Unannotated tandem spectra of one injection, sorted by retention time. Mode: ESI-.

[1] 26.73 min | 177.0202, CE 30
strong (>30%): 146.0259 101.0036
medium (5-30%): 177.0198 175.0039 141.8674 133.0296 131.0153 100.0077 78.9576
weak (<5%): 92.9947

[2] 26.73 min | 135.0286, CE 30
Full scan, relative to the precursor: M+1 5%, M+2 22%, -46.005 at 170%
strong (>30%): 135.0296 107.0350 75.0075

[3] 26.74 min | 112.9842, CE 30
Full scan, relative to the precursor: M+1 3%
strong (>30%): 68.9943
weak (<5%): 112.9837

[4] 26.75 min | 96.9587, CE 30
strong (>30%): 96.9584 78.9574
weak (<5%): 79.9557

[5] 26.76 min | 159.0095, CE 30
strong (>30%): 159.0103
medium (5-30%): 130.9828 101.0037 100.0078
weak (<5%): 138.8441 114.9875 102.9869 97.0645

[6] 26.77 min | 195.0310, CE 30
strong (>30%): 160.8404
medium (5-30%): 130.9909 89.0035
weak (<5%): 158.8450 116.9994 75.0075 61.0087

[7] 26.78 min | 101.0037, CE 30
strong (>30%): 101.0036
medium (5-30%): 91.5164 72.2736 62.6902 55.9314

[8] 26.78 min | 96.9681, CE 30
strong (>30%): 78.9574
medium (5-30%): 79.9559

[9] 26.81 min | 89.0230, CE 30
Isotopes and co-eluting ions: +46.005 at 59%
strong (>30%): 89.0233
medium (5-30%): 72.9922 60.9916 59.0125

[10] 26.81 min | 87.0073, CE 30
strong (>30%): 87.0075
medium (5-30%): 72.9077 60.6832

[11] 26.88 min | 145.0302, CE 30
strong (>30%): 145.0301
medium (5-30%): 101.0036 87.0244

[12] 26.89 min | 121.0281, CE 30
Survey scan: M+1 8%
strong (>30%): 121.0282
medium (5-30%): 71.4010
weak (<5%): 71.2907 69.5835 68.2144

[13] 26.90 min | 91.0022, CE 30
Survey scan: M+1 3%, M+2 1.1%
strong (>30%): 78.1079 72.9130 54.0360 50.0734

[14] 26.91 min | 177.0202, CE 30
strong (>30%): 146.0257 101.0035
medium (5-30%): 177.0198 175.0037 141.8672 133.0308 131.0150 100.0078 78.9574
weak (<5%): 158.9248

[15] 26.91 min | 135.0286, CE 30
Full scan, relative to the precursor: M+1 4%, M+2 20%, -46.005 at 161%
strong (>30%): 135.0296 106.5347 75.0075 55.3160

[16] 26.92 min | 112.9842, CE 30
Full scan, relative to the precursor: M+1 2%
strong (>30%): 68.9942
medium (5-30%): 112.9845

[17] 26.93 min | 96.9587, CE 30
strong (>30%): 96.9584 78.9574
weak (<5%): 79.9558 72.9077

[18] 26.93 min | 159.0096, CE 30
strong (>30%): 159.0103
medium (5-30%): 101.0036 100.0077
weak (<5%): 130.9823 102.9869 97.0645 72.9917 71.9217

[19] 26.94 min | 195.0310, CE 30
strong (>30%): 160.8404
medium (5-30%): 130.9910
weak (<5%): 193.0154 158.8469 89.0034 75.0075 61.0087

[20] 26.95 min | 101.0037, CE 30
strong (>30%): 101.0037
medium (5-30%): 94.1364 90.6220 83.9345 79.3100 71.2970 66.0970

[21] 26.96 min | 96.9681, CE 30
strong (>30%): 78.9575
medium (5-30%): 79.9558

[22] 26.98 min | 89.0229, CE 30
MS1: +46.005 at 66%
strong (>30%): 89.0226
medium (5-30%): 79.0020 72.9917 60.9916 59.0125

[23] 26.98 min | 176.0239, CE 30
strong (>30%): 146.9593 146.0259 101.0036 100.0078
medium (5-30%): 174.0094 145.0287 133.0296 131.0152 78.9574 72.9916

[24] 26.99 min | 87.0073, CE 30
strong (>30%): 87.0075
medium (5-30%): 55.2680 51.5304

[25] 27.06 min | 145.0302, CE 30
strong (>30%): 145.0301
medium (5-30%): 101.0036 87.0244

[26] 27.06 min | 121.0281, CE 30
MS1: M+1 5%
strong (>30%): 121.0281
medium (5-30%): 71.3993
weak (<5%): 92.5092 81.7029 72.9846 63.1822 58.9931 56.5365

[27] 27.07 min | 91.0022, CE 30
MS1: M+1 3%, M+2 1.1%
strong (>30%): 75.6605 72.2357 70.8887 69.0427 59.1451

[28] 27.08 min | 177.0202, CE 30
strong (>30%): 146.0257 101.0036
medium (5-30%): 177.0191 175.0039 133.0294 131.0151 100.0076 78.9573
weak (<5%): 141.8673 113.0008

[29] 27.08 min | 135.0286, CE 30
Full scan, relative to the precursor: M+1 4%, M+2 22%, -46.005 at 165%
strong (>30%): 135.0296 75.0069 62.3993

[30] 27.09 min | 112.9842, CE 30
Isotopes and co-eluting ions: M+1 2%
strong (>30%): 68.9944
medium (5-30%): 112.9839

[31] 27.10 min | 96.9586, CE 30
strong (>30%): 96.9584 78.9575
weak (<5%): 79.9557

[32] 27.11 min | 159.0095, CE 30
strong (>30%): 159.0103
medium (5-30%): 101.0037
weak (<5%): 130.9828 116.0011 114.9875 102.9869 100.0078 97.0645 76.0151 60.9090

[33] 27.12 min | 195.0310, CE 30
strong (>30%): 160.8404
medium (5-30%): 130.9911 89.0033
weak (<5%): 116.9994 75.0075 61.0087

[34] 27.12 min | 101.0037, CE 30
strong (>30%): 101.0036
medium (5-30%): 95.4928 87.3991 75.4742 71.2958 62.5065 58.4307 57.7763 52.2813

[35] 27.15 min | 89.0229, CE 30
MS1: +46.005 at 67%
strong (>30%): 89.0232
medium (5-30%): 76.0195 72.9917 60.9916 59.0125 51.9534

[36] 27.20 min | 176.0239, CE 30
strong (>30%): 146.9594 146.0260 101.0037
medium (5-30%): 174.0091 145.0285 133.0296 131.0152 100.0079 78.9574 72.9917

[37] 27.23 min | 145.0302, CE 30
strong (>30%): 145.0300
medium (5-30%): 104.9149 101.0036 87.0244

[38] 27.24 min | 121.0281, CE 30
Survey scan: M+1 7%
strong (>30%): 121.0281
weak (<5%): 76.2690 71.4016 65.0012 58.7233

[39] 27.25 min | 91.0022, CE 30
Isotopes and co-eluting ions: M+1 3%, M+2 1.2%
strong (>30%): 87.3433 72.4780 66.4542 58.7186 58.0107 56.9929

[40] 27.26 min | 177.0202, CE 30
strong (>30%): 146.0259 101.0037
medium (5-30%): 177.0197 175.0040 141.8676 133.0296 131.0138 100.0077 78.9575
weak (<5%): 132.0338

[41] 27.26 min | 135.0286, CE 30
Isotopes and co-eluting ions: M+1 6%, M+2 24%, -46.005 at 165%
strong (>30%): 135.0281 87.0075 75.0069

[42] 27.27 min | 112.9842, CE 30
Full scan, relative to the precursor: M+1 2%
strong (>30%): 68.9943
medium (5-30%): 112.9850

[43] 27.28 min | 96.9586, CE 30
strong (>30%): 96.9584 78.9574
weak (<5%): 79.9555

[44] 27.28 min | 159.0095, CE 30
strong (>30%): 159.0103
medium (5-30%): 130.9824 101.0037 100.0078
weak (<5%): 156.0604 116.0023 114.9875 102.9879 97.0645 71.9217

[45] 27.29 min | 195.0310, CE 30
strong (>30%): 160.8404
medium (5-30%): 130.9912
weak (<5%): 195.0302 193.0154 116.9982 89.0034 61.0087

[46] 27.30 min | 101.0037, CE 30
strong (>30%): 101.0038
medium (5-30%): 99.4016 91.4367 76.7279 71.2952

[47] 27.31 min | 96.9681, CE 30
strong (>30%): 78.9575
medium (5-30%): 79.9557

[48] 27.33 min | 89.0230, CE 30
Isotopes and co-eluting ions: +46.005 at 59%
strong (>30%): 89.0232
medium (5-30%): 74.0379 72.9917 60.9916 59.0125

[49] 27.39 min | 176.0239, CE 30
strong (>30%): 146.9594 146.0260 101.0037 100.0070
medium (5-30%): 174.0070 145.0284 133.0297 132.0338 131.0140 72.9917

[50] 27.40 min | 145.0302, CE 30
strong (>30%): 145.0301
medium (5-30%): 114.1049 101.0036 87.0244
weak (<5%): 135.8428 59.9563

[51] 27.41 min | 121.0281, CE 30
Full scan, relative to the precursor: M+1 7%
strong (>30%): 121.0280
medium (5-30%): 71.6477
weak (<5%): 101.2515 53.1938

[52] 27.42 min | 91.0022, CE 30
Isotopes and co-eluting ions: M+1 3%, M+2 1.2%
strong (>30%): 84.4761 82.9849 71.3987

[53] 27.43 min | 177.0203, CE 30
strong (>30%): 146.0257 101.0036
medium (5-30%): 177.0192 175.0038 133.0294 131.0137 100.0078 78.9573
weak (<5%): 141.8673 92.9939

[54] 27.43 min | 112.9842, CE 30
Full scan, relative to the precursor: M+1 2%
strong (>30%): 68.9943
medium (5-30%): 112.9847

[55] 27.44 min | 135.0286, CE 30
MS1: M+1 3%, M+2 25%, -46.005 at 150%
strong (>30%): 135.0281 92.1617 75.0075 62.8067 62.3069 62.1044

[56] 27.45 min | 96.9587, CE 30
strong (>30%): 96.9584 78.9575
weak (<5%): 79.9557

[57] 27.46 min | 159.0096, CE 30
strong (>30%): 159.0103
medium (5-30%): 130.9827 101.0037 100.0076
weak (<5%): 139.0911 116.0023 114.9875 101.8504 71.9188

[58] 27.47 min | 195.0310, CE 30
strong (>30%): 160.8404
medium (5-30%): 130.9908 89.0035
weak (<5%): 193.0154 158.8450 116.9994 75.0075 61.0087

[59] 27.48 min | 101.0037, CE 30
strong (>30%): 101.0037
medium (5-30%): 71.2970 68.3552

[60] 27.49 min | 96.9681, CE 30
strong (>30%): 78.9574
medium (5-30%): 79.9558

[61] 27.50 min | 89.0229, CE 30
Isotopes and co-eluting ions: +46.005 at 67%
strong (>30%): 89.0233
medium (5-30%): 72.9917 60.9916 59.0125

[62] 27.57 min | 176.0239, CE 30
strong (>30%): 146.9594 146.0260 101.0037
medium (5-30%): 174.0091 145.0286 133.0298 132.0338 131.0152 100.0069 72.9917

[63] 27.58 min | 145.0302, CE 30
strong (>30%): 145.0302
medium (5-30%): 101.0036 90.2419 87.0244 71.2228 55.2692

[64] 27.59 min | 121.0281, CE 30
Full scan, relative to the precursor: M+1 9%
strong (>30%): 121.0281
medium (5-30%): 71.6477
weak (<5%): 101.7277 66.1353 62.0896

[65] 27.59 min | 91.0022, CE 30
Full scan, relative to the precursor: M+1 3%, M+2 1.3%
strong (>30%): 84.2754 72.9917 71.3998 56.0017
medium (5-30%): 51.2850

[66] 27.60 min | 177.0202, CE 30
strong (>30%): 101.0036
medium (5-30%): 177.0191 175.0040 146.0258 133.0293 131.0153 100.0077 78.9576
weak (<5%): 141.8673 113.0008

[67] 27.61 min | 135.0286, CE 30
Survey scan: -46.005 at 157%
strong (>30%): 135.0281 107.0340 75.0075

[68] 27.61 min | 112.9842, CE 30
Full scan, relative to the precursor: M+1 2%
strong (>30%): 68.9943
medium (5-30%): 112.9837

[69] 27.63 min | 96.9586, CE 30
strong (>30%): 96.9584 78.9575
weak (<5%): 79.9558

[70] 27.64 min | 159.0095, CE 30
strong (>30%): 159.0103
medium (5-30%): 130.9824 101.0037 100.0078
weak (<5%): 141.8673 114.9875 102.9879 97.0645 86.9929 71.9206

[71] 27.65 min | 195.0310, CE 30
strong (>30%): 160.8404
medium (5-30%): 130.9913 89.0034
weak (<5%): 195.0302 193.0154 191.0016 158.8450 116.9994 61.0087

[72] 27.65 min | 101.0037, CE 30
strong (>30%): 101.0036
medium (5-30%): 97.1334 82.3001 72.7986 71.2935

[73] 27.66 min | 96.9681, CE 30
strong (>30%): 78.9574
medium (5-30%): 79.9559

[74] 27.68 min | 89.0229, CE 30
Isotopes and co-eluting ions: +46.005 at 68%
strong (>30%): 89.0232
medium (5-30%): 86.5964 72.9917 71.6345 71.2393 60.9920

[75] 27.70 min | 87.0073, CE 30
strong (>30%): 87.0075 66.9368
medium (5-30%): 78.8643 67.8032 62.7642

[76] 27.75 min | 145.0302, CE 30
strong (>30%): 145.0301
medium (5-30%): 103.1427 101.0036 87.0244 74.0802

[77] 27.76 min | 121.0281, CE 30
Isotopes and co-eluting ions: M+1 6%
strong (>30%): 121.0282
weak (<5%): 115.2546 114.2183 97.5351 84.1164 82.4760 74.5048 71.6489 66.1036

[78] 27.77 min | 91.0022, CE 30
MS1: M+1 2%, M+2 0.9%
strong (>30%): 72.9917 71.4004 68.8868 66.8314 65.2170 61.1872 58.4676 56.2553

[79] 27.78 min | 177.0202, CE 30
strong (>30%): 101.0036
medium (5-30%): 177.0195 175.0039 146.0258 141.8673 133.0308 131.0138 100.0077
weak (<5%): 92.9947 78.9574

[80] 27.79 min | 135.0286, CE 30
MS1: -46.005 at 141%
strong (>30%): 135.0281 107.0350 75.0075

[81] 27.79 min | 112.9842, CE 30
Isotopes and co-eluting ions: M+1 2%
strong (>30%): 68.9943
medium (5-30%): 112.9849

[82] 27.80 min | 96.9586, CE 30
strong (>30%): 96.9584 78.9574
weak (<5%): 79.9556

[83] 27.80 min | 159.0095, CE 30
strong (>30%): 159.0103
medium (5-30%): 130.9825 101.0037 100.0068
weak (<5%): 116.0023 115.0191 114.0229 102.9879 97.0645 72.9917

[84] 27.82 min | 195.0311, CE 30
strong (>30%): 160.8404
medium (5-30%): 130.9909
weak (<5%): 190.9991 116.9982 89.0036 61.0087

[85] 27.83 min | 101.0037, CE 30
strong (>30%): 101.0037
medium (5-30%): 78.0366 67.9384 51.9555 50.0093

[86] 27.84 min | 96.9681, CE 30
strong (>30%): 78.9574
medium (5-30%): 79.9559

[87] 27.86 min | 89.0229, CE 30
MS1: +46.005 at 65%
strong (>30%): 89.0233
medium (5-30%): 72.9917 71.6356 69.3238 61.3514 60.9916 53.2170 52.4693

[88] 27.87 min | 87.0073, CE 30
strong (>30%): 87.0075 72.9054
medium (5-30%): 67.6351 66.2410 54.9498 54.1610

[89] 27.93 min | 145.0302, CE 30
strong (>30%): 145.0301
medium (5-30%): 101.0036 87.0244 60.0259 58.0341
weak (<5%): 119.8870 76.9016

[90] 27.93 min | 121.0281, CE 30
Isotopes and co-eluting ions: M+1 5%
strong (>30%): 121.0282
weak (<5%): 64.6438 55.5838 53.0682

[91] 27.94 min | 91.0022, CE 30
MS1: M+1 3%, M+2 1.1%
strong (>30%): 88.2115 82.4625 78.4851 75.3872 72.9905 68.7309

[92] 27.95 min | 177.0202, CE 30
strong (>30%): 146.0258 101.0037
medium (5-30%): 177.0196 175.0040 141.8673 133.0294 131.0138 100.0076 78.9575
weak (<5%): 113.0008

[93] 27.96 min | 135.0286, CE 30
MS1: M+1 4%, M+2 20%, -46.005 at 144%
strong (>30%): 135.0281 75.0075 61.8965 51.0057

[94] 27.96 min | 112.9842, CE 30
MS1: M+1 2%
strong (>30%): 68.9943
medium (5-30%): 112.9848

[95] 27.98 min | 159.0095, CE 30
strong (>30%): 159.0103
medium (5-30%): 101.0036 100.0070
weak (<5%): 131.9835 130.9825 114.9875 102.9879 97.0645 75.0075

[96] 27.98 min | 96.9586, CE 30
strong (>30%): 96.9584 78.9574
medium (5-30%): 79.9558

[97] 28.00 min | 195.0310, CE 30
strong (>30%): 160.8404
medium (5-30%): 130.9910 89.0035
weak (<5%): 193.0154 158.8469 116.9982 75.0075 61.0087

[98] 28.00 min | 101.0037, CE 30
strong (>30%): 101.0036
medium (5-30%): 75.5988 74.7726 71.2958 64.0976

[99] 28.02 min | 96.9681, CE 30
strong (>30%): 78.9575
medium (5-30%): 79.9557
weak (<5%): 59.9171

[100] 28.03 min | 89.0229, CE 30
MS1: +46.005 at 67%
strong (>30%): 89.0233
medium (5-30%): 72.9917 60.9916 59.0125

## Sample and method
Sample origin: Homo sapiens
MS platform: Agilent 6545 QTOF
Material: breast cancer cells
Strain: MDA-MB-231
Extract: 80% methanol
Genotype: KDM2B knockdown (shKDM2B)
Run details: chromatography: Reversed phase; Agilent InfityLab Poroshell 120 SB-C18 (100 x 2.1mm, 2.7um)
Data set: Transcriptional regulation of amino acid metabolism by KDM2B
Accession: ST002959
